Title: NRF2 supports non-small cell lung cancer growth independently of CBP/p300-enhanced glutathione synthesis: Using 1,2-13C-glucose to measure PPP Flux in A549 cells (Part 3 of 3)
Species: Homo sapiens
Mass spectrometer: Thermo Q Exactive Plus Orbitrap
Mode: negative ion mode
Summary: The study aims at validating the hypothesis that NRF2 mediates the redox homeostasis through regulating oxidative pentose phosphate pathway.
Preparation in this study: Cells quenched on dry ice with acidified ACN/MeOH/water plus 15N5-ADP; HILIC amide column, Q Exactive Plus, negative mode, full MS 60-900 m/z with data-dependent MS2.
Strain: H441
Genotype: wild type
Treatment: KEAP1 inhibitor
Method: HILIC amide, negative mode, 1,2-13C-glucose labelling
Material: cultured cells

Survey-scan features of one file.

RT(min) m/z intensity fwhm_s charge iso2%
3.25 100.039 1.0e6 2 - -
3.25 182.040 9.9e5 2 - -
3.25 162.022 9.5e5 2 - -
3.25 175.024 9.4e5 2 - -
3.25 267.036 8.9e5 1 - -
3.25 117.026 8.3e5 1 - -
3.25 100.003 7.7e5 2 - -
3.25 112.039 7.0e5 1 - -
3.25 115.002 6.3e5 3 - -
3.25 163.024 6.0e5 3 - -
3.25 227.067 5.5e5 3 - -
3.25 232.119 5.3e5 2 - -
3.25 115.039 5.0e5 3 - -
3.25 195.991 4.9e5 2 - -
3.25 173.045 4.6e5 3 - -
3.25 114.023 4.5e5 2 - -
3.25 83.013 3.8e5 2 - -
3.25 267.010 3.1e5 2 - -
3.25 253.011 2.8e5 1 - -
3.26 96.968 4.2e6 3 - -
3.26 125.000 1.6e6 2 - -
3.26 304.946 1.5e6 2 - -
3.26 78.958 9.8e5 5 - -
3.26 131.009 9.1e5 2 - -
3.26 222.044 7.9e5 2 - -
3.26 235.045 7.9e5 2 - -
3.26 112.998 5.3e5 23 - -
3.26 130.956 5.3e5 69 - -
3.26 131.034 5.2e5 10 - -
3.26 80.964 4.8e5 2 - -
3.26 237.051 4.8e5 2 - -
3.26 129.004 4.3e5 2 - -
3.26 271.095 4.3e5 2 - -
3.26 114.046 3.4e5 1 - -
3.26 192.997 3.2e5 2 - -
3.26 162.842 3.2e5 8 - -
3.26 160.006 3.2e5 2 - -
3.26 159.844 3.0e5 5 - -
3.26 183.004 2.7e5 2 - -
3.26 303.003 3.2e6 2 - -
3.26 190.058 2.2e6 2 - -
3.26 150.886 1.3e6 5 - -
3.26 229.155 1.2e6 2 - -
3.26 152.883 1.2e6 5 - -
3.26 103.039 1.2e6 4 - -
3.26 270.976 1.2e6 1 - -
3.26 127.007 1.1e6 2 - -
3.26 263.060 1.1e6 1 - -
3.26 265.066 1.1e6 1 - -
3.26 224.018 9.8e5 1 - -
3.26 222.011 8.7e5 2 - -
3.26 203.055 7.5e5 2 - -
3.26 251.005 5.7e5 1 - -
3.26 210.842 5.1e5 5 - -
3.26 154.880 5.1e5 4 - -
3.26 217.034 4.3e5 2 - -
3.26 212.839 3.7e5 3 - -
3.26 88.003 3.0e5 3 - -
3.26 328.982 2.7e5 2 - -
3.27 210.931 3.5e6 1 - -
3.27 268.801 2.0e6 2 - -
3.27 348.870 1.5e6 3 - -
3.27 270.798 1.3e6 2 - -
3.27 266.804 1.2e6 2 - -
3.27 302.993 7.7e5 2 - -
3.27 209.934 7.0e5 1 - -
3.27 250.981 6.9e5 2 - -
3.27 272.982 6.7e5 2 - -
3.27 286.912 6.5e5 2 - -
3.27 153.868 6.3e5 2 - -
3.27 136.060 5.9e5 5 - -
3.27 273.030 5.8e5 2 - -
3.27 328.757 4.6e5 2 - -
3.27 342.078 3.6e5 3 - -
3.27 272.795 3.6e5 4 - -
3.27 164.839 3.5e5 2 - -
3.27 132.945 3.3e5 2 - -
3.27 135.894 2.6e6 3 1 30
3.27 114.935 2.6e6 1 - -
3.27 227.032 2.5e6 2 - -
3.27 346.872 1.9e6 3 - -
3.27 171.831 1.2e6 2 - -
3.27 132.899 1.1e6 19 - -
3.27 275.036 1.1e6 2 - -
3.27 118.968 1.1e6 2 - -
3.27 223.798 1.0e6 2 - -
3.27 371.105 9.6e5 2 - -
3.27 217.108 8.6e5 2 - -
3.27 243.968 7.6e5 11 - -
3.27 305.010 6.6e5 2 - -
3.27 197.807 6.4e5 5 - -
3.27 321.023 5.9e5 2 - -
3.27 129.055 5.9e5 13 - -
3.27 277.033 5.3e5 2 - -
3.27 225.796 5.0e5 2 - -
3.27 398.104 4.9e5 2 - -
3.27 229.048 4.6e5 2 - -
3.27 327.067 4.0e5 2 - -
3.27 249.099 3.7e5 5 - -
3.27 288.909 3.6e5 2 - -
3.27 442.142 3.6e5 2 - -
3.27 185.045 3.5e5 2 - -
3.27 84.950 3.4e5 3 - -
3.27 95.980 3.0e5 5 - -
3.27 166.983 2.9e5 3 - -
3.27 215.067 2.8e5 2 - -
3.27 469.141 2.6e5 2 - -
3.28 258.055 3.7e6 6 1 8
3.28 169.833 2.3e6 2 - -
3.28 167.836 1.6e6 2 - -
3.28 170.023 1.4e6 2 - -
3.28 294.032 1.4e6 1 - -
3.28 148.979 1.1e6 8 - -
3.28 215.032 7.3e5 3 - -
3.28 173.003 7.2e5 1 - -
3.28 195.810 7.1e5 4 - -
3.28 155.045 6.8e5 2 - -
3.28 95.951 6.7e5 1 - -
3.28 119.016 6.5e5 3 - -
3.28 135.970 6.0e5 11 - -
3.28 221.800 5.5e5 2 - -
3.28 286.051 5.3e5 3 - -
3.28 227.201 5.2e5 6 - -
3.28 326.760 5.1e5 2 - -
3.28 199.170 4.6e5 3 - -
3.28 373.102 4.0e5 2 - -
3.28 350.867 3.9e5 2 - -
3.28 488.091 3.8e5 2 - -
3.28 202.108 3.8e5 2 - -
3.28 296.029 3.8e5 2 - -
3.28 173.828 3.7e5 1 - -
3.28 175.001 3.3e5 2 - -
3.28 112.014 3.1e5 18 - -
3.28 271.041 3.1e5 2 - -
3.28 155.951 2.9e5 4 - -
3.28 199.804 2.9e5 5 - -
3.28 165.018 2.9e5 2 - -
3.28 231.045 2.6e5 4 - -
3.28 173.033 3.7e6 2 1 -
3.28 146.982 3.5e6 8 - -
3.28 116.971 3.4e6 2 - -
3.28 194.905 2.2e6 2 - -
3.28 155.001 2.0e6 4 - -
3.28 245.975 8.4e5 13 - -
3.28 172.020 4.7e5 1 - -
3.28 311.296 4.7e5 4 - -
3.28 195.905 3.4e5 1 - -
3.28 241.181 2.8e5 12 - -
3.28 116.927 4.5e6 1 - -
3.28 255.233 2.4e6 6 1 -
3.28 61.987 2.2e6 4 - -
3.28 283.264 1.5e6 6 1 -
3.28 159.018 1.0e6 1 - -
3.28 401.078 8.7e5 2 - -
3.28 269.249 6.5e5 4 - -
3.28 144.102 6.3e5 3 - -
3.28 157.122 4.4e5 4 - -
3.28 213.186 4.2e5 4 - -
3.28 288.986 3.3e5 2 - -
3.28 309.280 2.9e5 2 - -
3.28 156.990 2.7e5 4 - -
3.28 215.014 2.7e5 2 - -
3.28 325.311 2.6e5 12 - -
3.29 61.017 4.3e6 5 - -
3.29 127.896 1.1e6 15 - -
3.29 73.028 4.8e5 6 - -
3.29 103.002 3.5e5 1 - -
3.29 185.154 3.5e5 5 - -
3.29 267.091 3.5e5 2 - -
3.29 265.075 2.7e5 3 - -
3.29 168.989 4.9e6 12 - -
3.29 150.986 8.2e5 6 - -
3.29 281.249 3.9e5 3 - -
3.29 147.985 2.9e5 3 - -
3.30 174.001 2.5e6 11 - -
3.30 176.008 1.6e6 11 - -
3.30 119.034 4.1e5 5 - -
3.30 119.946 2.9e5 4 - -
3.30 129.091 2.7e5 3 - -
3.30 209.004 2.7e5 2 - -
3.30 116.933 3.3e6 3 - -
3.30 297.280 3.5e5 9 - -
3.31 241.217 4.8e5 6 - -
3.31 213.149 3.1e5 8 - -
3.31 143.107 2.7e5 6 - -
3.31 125.899 2.5e6 14 - -
3.31 224.078 2.8e5 6 - -
3.32 102.956 7.2e5 8 - -
3.32 262.990 3.0e5 8 - -
3.32 104.953 2.9e5 6 - -
3.32 116.933 3.3e6 1 - -
3.32 128.004 3.7e5 7 - -
3.33 65.013 1.6e6 13 - -
3.33 112.984 5.2e6 1 - -
3.34 116.933 3.1e6 3 - -
3.34 144.048 2.3e6 2 - -
3.34 212.979 1.6e6 16 - -
3.34 212.834 7.4e5 16 - -
3.34 89.015 6.2e5 2 - -
3.35 60.016 4.9e6 1 - -
3.35 136.891 8.2e5 1 - -
3.35 194.905 5.9e5 1 - -
3.35 100.932 4.5e5 1 - -
3.35 274.062 3.8e5 6 - -
3.35 268.801 3.2e5 3 - -
3.35 248.986 2.9e5 3 - -
3.36 187.097 3.0e5 6 - -
3.36 144.049 3.6e6 3 - -
3.36 89.050 2.5e6 3 - -
3.36 273.059 5.1e5 5 - -
3.36 116.053 4.7e5 4 - -
3.36 60.016 3.8e6 1 - -
3.36 327.123 2.2e6 4 - -
3.36 145.052 1.9e6 4 - -
3.36 328.126 1.2e6 4 - -
3.36 111.019 7.4e5 15 - -
3.37 270.058 2.9e6 5 - -
3.37 272.065 1.1e6 5 - -
3.37 273.068 8.8e5 4 - -
3.37 269.055 7.7e5 5 - -
3.37 187.038 4.2e5 5 - -
3.37 271.052 2.7e5 3 - -
3.37 188.040 1.8e6 5 - -
3.37 271.061 1.3e6 5 - -
3.37 143.045 8.9e5 5 - -
3.37 272.055 8.3e5 5 - -
3.37 140.985 6.9e5 10 - -
3.37 297.077 3.0e5 5 - -
3.38 326.120 4.0e6 4 - -
3.38 234.081 4.0e6 4 - -
3.38 324.113 3.5e6 4 - -
3.38 325.116 2.6e6 5 - -
3.38 235.084 2.2e6 4 - -
3.38 236.088 1.6e6 4 - -
3.38 237.091 1.1e6 4 - -
3.38 233.078 9.3e5 4 - -
3.38 329.130 6.4e5 4 - -
3.38 126.038 3.4e5 3 - -
3.38 190.047 2.8e5 5 - -
3.38 323.110 1.0e6 3 - -
3.38 166.050 4.1e5 4 - -
3.38 247.981 3.0e5 7 - -
3.39 152.064 4.1e6 3 1 -
3.39 190.038 5.6e5 3 - -
3.39 252.089 2.7e5 3 - -
3.39 205.867 5.7e5 12 - -
3.40 198.069 1.2e6 3 1 -
3.40 243.099 1.0e6 6 - -
3.40 155.074 3.1e5 3 - -
3.40 116.933 3.3e6 4 - -
3.40 242.096 2.9e6 3 - -
3.40 244.103 2.1e6 4 - -
3.40 245.106 6.1e5 3 - -
3.40 246.110 3.1e5 2 - -
3.41 91.002 1.7e6 3 - -
3.41 154.070 5.5e5 4 - -
3.41 254.080 5.0e5 3 - -
3.41 286.091 4.9e5 2 - -
3.41 146.081 3.4e5 2 - -
3.41 330.117 2.6e6 3 1 -
3.41 332.124 1.4e6 3 1 -
3.42 89.051 2.3e6 1 - -
3.42 88.039 4.3e5 3 - -
3.44 214.832 8.0e5 16 - -
3.44 151.060 1.5e6 4 - -
3.44 241.093 9.1e5 7 - -
3.45 324.993 7.4e5 9 - -
3.45 203.868 6.2e5 11 - -
3.45 327.000 5.1e5 7 - -
3.45 431.086 3.8e5 4 - -
3.45 357.068 3.8e5 8 - -
3.45 452.160 2.9e5 4 - -
3.45 116.933 2.6e6 2 - -
3.45 243.062 4.8e5 3 - -
3.46 187.048 3.6e5 10 - -
3.47 278.092 9.3e5 3 - -
3.47 197.066 3.2e5 4 - -
3.47 203.082 4.4e6 3 1 -
3.47 276.085 1.6e6 3 1 -
3.47 147.044 5.2e5 4 - -
3.48 168.989 3.5e6 13 - -
3.48 89.050 2.8e6 2 - -
3.48 116.933 2.0e6 3 - -
3.48 232.059 1.1e6 3 - -
3.48 144.065 7.4e5 2 - -
3.48 88.996 3.3e6 5 - -
3.48 317.065 1.2e6 9 - -
3.48 316.134 4.5e5 6 - -
3.48 315.096 2.9e5 3 - -
3.49 204.047 4.4e6 12 - -
3.49 337.906 1.6e6 22 - -
3.49 87.008 1.2e6 25 - -
3.49 271.070 5.1e5 3 - -
3.49 460.278 3.9e5 2 - -
3.49 316.062 3.8e5 8 - -
3.49 216.830 3.5e5 6 - -
3.49 212.090 3.1e5 3 - -
3.49 315.131 3.0e5 6 - -
3.49 95.980 2.7e5 8 - -
3.50 198.074 1.9e6 4 1 -
3.50 339.904 7.3e5 22 - -
3.50 256.059 4.6e5 5 - -
3.50 148.906 3.4e5 4 - -
3.50 462.285 2.8e5 3 - -
3.50 315.059 1.8e6 10 - -
3.50 125.899 1.5e6 2 - -
3.50 242.101 1.4e6 3 - -
3.50 160.021 3.1e5 3 - -
3.51 312.121 4.3e6 6 1 -
3.51 314.128 1.5e6 6 - -
3.51 244.108 8.0e5 3 - -
3.51 427.072 7.1e5 7 1 -
3.51 429.079 7.1e5 8 - -
3.51 179.954 4.9e5 9 - -
3.51 181.961 3.9e5 10 - -
3.51 425.066 3.6e5 8 - -
3.52 310.114 4.1e6 6 1 -
3.52 383.046 1.1e6 6 - -
3.52 381.039 8.1e5 4 - -
3.52 179.963 6.6e5 11 - -
3.52 497.066 3.7e5 3 - -
3.52 247.112 3.0e5 2 - -
3.52 319.072 3.0e5 8 - -
3.52 220.082 3.5e5 7 - -
3.52 160.021 3.4e5 9 - -
3.52 173.081 3.0e5 3 - -
3.53 313.052 1.1e6 9 - -
3.53 177.956 1.0e6 12 - -
3.53 273.039 2.8e5 6 - -
3.54 134.864 7.6e5 6 - -
3.54 385.053 6.5e5 5 - -
3.54 195.810 2.8e5 1 - -
3.54 312.130 2.8e6 6 - -
3.54 337.013 5.0e5 7 - -
3.55 269.026 7.0e5 7 - -
3.55 271.032 8.9e5 6 - -
3.55 316.143 5.8e5 4 - -
3.55 451.034 3.4e5 6 - -
3.56 314.137 2.1e6 5 - -
3.56 130.050 1.3e6 3 - -
3.56 119.034 7.4e5 7 - -
3.56 132.057 3.5e5 3 - -
3.56 244.071 3.3e5 2 - -
3.56 339.020 4.9e5 8 - -
3.56 224.999 4.2e5 15 - -
3.56 242.064 3.2e5 1 - -
3.57 224.105 3.5e5 5 - -
3.57 227.006 3.2e5 6 - -
3.57 258.075 2.7e5 5 - -
3.57 222.098 1.7e6 6 - -
3.57 146.907 6.3e5 16 - -
3.57 313.134 5.4e5 4 - -
3.58 125.899 1.9e6 8 - -
3.58 315.140 3.8e5 5 - -
3.59 223.798 4.0e5 6 - -
3.60 111.019 9.4e5 14 - -
3.60 143.034 4.1e5 4 - -
3.60 117.018 2.7e5 3 - -
3.61 405.001 2.8e5 5 - -
3.61 462.285 2.7e5 2 - -
3.61 299.089 2.7e5 4 - -
3.62 114.935 2.5e6 5 - -
3.62 158.014 7.9e5 14 - -
3.62 292.987 4.2e5 7 - -
3.62 454.112 3.2e5 1 - -
3.62 360.974 2.8e5 6 - -
3.62 370.246 2.8e5 2 - -
3.62 92.033 5.0e6 4 - -
3.62 273.101 5.0e6 6 1 6
3.62 145.050 1.0e6 2 - -
3.62 89.940 8.1e5 8 - -
3.63 145.041 4.0e5 5 - -
3.63 297.083 3.8e5 4 - -
3.63 270.091 1.4e6 6 - -
3.63 262.976 3.0e5 5 - -
3.64 248.986 2.7e5 3 - -
3.64 161.045 8.4e5 5 - -
3.64 248.962 4.5e5 9 - -
3.64 131.034 3.3e5 5 - -
3.64 316.948 3.1e5 3 - -
3.64 215.032 8.7e5 6 - -
3.64 217.039 6.0e5 7 - -
3.64 248.960 5.4e5 8 - -
3.65 134.046 4.8e6 1 - -
3.65 181.062 4.3e6 5 - -
3.65 242.101 1.6e6 4 1 -
3.65 244.108 9.4e5 3 - -
3.65 119.034 8.8e5 4 - -
3.65 163.051 6.4e5 4 - -
3.65 143.034 6.1e5 3 - -
3.65 83.024 3.7e5 5 - -
3.65 117.055 3.7e5 23 - -
3.65 393.043 2.8e5 2 - -
3.65 127.000 4.4e6 11 - -
3.65 198.074 2.9e6 2 1 -
3.65 71.013 1.4e6 7 1 -
3.65 115.030 8.6e5 5 - -
3.65 88.997 8.2e5 3 - -
3.65 101.023 7.4e5 6 - -
3.65 310.151 6.8e5 2 - -
